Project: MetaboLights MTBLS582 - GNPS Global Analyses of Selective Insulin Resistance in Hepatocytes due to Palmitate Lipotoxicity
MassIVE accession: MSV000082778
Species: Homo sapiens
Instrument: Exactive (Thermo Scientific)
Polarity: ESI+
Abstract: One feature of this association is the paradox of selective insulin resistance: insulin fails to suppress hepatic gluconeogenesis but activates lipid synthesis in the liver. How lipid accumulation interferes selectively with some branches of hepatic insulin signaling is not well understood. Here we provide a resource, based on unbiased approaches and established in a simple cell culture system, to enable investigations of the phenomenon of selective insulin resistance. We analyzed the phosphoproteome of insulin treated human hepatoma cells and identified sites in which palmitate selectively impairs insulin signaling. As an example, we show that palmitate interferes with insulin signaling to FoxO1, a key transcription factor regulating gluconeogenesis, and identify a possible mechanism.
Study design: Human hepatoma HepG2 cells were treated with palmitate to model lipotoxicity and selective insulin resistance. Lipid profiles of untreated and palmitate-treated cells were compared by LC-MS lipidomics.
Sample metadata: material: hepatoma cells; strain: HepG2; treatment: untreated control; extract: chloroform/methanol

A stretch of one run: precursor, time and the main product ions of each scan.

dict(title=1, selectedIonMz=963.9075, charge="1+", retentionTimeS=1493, MZ=np.array([381.3835,645.6285,100.1126,364.3571,662.5344,663.5455,117.1385]), y=np.array([999,714,364,234,87,61,36]))

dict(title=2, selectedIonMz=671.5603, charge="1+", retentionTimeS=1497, MZ=np.array([387.3447,105.0702,388.3479,386.3415,106.0737,384.3241,372.3257,300.2310,262.9219,255.0012]), y=np.array([999,986,865,495,425,83,79,65,60,49]))

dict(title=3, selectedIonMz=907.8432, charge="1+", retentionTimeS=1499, MZ=np.array([308.2945,325.3212,307.3106,589.5665,226.9512]), y=np.array([999,434,411,312,31]))

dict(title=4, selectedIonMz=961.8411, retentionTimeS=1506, MZ=np.array([661.5375,365.3023,619.5259,705.5872,323.2546,339.2890,95.0859,107.0859,83.0862,90.9774]), y=np.array([999,585,420,164,134,78,26,22,21,21]))

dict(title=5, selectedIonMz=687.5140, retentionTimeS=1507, MZ=np.array([387.3445,386.3391,619.5266,105.0703,388.3479,385.3292,106.0735,403.3662,131.0854,404.3703]), y=np.array([999,738,684,633,377,265,180,109,101,94]))

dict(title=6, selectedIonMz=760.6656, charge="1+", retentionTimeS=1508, MZ=np.array([184.0734,226.9512,216.9226,384.3244,158.9635,401.3499,352.8969,86.0971,299.0614,90.9772]), y=np.array([999,429,310,194,114,112,102,92,50,48]))

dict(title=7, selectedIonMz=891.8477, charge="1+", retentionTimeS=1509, MZ=np.array([308.2945,310.3101,307.3108,325.3207,309.3270,327.3364,591.5807,158.9641,90.9773,226.9514]), y=np.array([999,922,406,373,359,334,273,153,149,129]))

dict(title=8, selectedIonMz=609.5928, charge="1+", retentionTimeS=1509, MZ=np.array([308.2945,310.3101,309.3261,307.3105,325.3211,327.3365,591.5820,200.9514]), y=np.array([999,996,317,284,281,261,108,35]))

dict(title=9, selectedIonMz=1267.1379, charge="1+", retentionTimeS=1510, MZ=np.array([670.6103,384.3256,401.3518,385.3306,666.6005,402.3558,355.2999,105.0706,665.5972,592.2221]), y=np.array([999,337,190,179,140,128,51,51,37,28]))

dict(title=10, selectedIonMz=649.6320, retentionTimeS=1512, MZ=np.array([264.2683,265.2718,383.3990,100.1125,282.2785,252.2685,283.2823,366.3723,253.2719,117.1388]), y=np.array([999,822,356,211,146,142,123,119,73,49]))

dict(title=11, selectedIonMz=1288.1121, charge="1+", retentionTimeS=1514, MZ=np.array([1288.1128,687.5785,987.8444,705.5943,342.3021,89.0205,92.0103]), y=np.array([999,689,399,120,18,18,17]))

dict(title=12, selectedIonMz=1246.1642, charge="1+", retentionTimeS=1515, MZ=np.array([381.3836,645.6301,100.1126,364.3562,117.1385,226.9503,679.1183,281.3097,188.9699,193.0871]), y=np.array([999,977,312,212,59,31,30,27,24,22]))

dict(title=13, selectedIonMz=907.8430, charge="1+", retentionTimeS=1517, MZ=np.array([308.2945,307.3107,325.3211,589.5660,226.9511,359.0269,239.0947]), y=np.array([999,452,441,326,31,28,25]))

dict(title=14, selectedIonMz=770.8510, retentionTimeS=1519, MZ=np.array([226.9514,158.9639,90.9772,362.9236,226.9284,92.1056,294.9380,430.9115,184.0732]), y=np.array([999,338,217,130,32,31,25,24,22]))

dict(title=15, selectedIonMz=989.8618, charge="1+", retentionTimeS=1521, MZ=np.array([989.8604,689.5946,705.5904]), y=np.array([999,599,250]))

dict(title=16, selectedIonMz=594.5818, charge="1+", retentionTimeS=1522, MZ=np.array([310.3097,311.3164,328.3182,309.3265,327.3360,282.2790]), y=np.array([999,164,136,36,23,23]))

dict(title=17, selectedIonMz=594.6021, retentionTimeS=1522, MZ=np.array([310.3098,311.3161,328.3181,309.3263,327.3369,282.2786]), y=np.array([999,154,133,33,26,22]))

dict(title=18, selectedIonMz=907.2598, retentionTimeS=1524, MZ=np.array([308.2946,325.3213,307.3108,589.5664,226.9515,359.0285,239.0952,91.0579,167.0557,299.0620]), y=np.array([999,513,380,317,306,165,163,134,117,109]))

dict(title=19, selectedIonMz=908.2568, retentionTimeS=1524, MZ=np.array([308.2940,307.3105,325.3210,589.5668,309.2979,590.5701,91.0579,167.0558,359.0282,239.0946]), y=np.array([999,423,410,298,126,73,67,66,65,58]))

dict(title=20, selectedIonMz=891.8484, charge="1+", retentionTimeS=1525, MZ=np.array([308.2946,310.3101,325.3212,307.3105,309.3262,327.3369,591.5818,573.5702]), y=np.array([999,935,368,365,346,327,284,22]))

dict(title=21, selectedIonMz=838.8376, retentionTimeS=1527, MZ=np.array([226.9514,158.9641,362.9254,655.6193,90.9772,779.6072,146.9813,86.0970,294.9395,430.9134]), y=np.array([999,249,241,218,181,115,67,40,38,38]))

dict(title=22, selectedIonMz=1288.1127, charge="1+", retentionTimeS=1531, MZ=np.array([1288.1116,705.5896,987.8459,687.5782]), y=np.array([999,688,226,159]))

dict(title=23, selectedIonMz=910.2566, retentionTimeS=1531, MZ=np.array([309.2974,308.2916,91.0579,167.0553,359.0284,307.3104,361.0251,239.0947,357.0674,325.3203]), y=np.array([999,854,761,497,487,478,457,439,397,380]))

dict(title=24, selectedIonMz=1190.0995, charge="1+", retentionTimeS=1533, MZ=np.array([308.2944,325.3210,307.3105,589.5665]), y=np.array([999,506,501,424]))

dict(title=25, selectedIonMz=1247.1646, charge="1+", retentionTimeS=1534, MZ=np.array([381.3836,645.6304,646.6330,382.3867,100.1126,364.3570,365.3602,226.9530,117.1387,1004.5052]), y=np.array([999,619,570,490,394,196,107,86,43,33]))

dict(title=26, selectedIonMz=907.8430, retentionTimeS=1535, MZ=np.array([308.2946,307.3104,325.3211,589.5659,359.0282,91.0580,239.0947,299.0613,167.0553,225.0425]), y=np.array([999,437,435,303,213,204,178,167,151,121]))

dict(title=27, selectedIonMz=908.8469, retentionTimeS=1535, MZ=np.array([308.2917,309.2981,325.3209,307.3107,91.0580,239.0942,359.0278,590.5689,326.3236,299.0624]), y=np.array([999,618,527,461,381,341,336,330,307,235]))

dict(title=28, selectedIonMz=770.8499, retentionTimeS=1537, MZ=np.array([226.9513,158.9640,90.9772,362.9253,294.9383,184.0733]), y=np.array([999,276,219,82,27,21]))

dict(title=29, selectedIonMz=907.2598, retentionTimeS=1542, MZ=np.array([308.2945,307.3105,325.3217,226.9512,589.5665,359.0284,91.0578,239.0946,299.0619,360.0281]), y=np.array([999,465,414,345,307,192,188,175,140,131]))

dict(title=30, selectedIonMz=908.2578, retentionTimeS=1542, MZ=np.array([308.2939,307.3106,325.3213,589.5672,309.2981,590.5706,91.0580,359.0289,167.0555,239.0943]), y=np.array([999,437,429,292,143,86,77,71,68,63]))
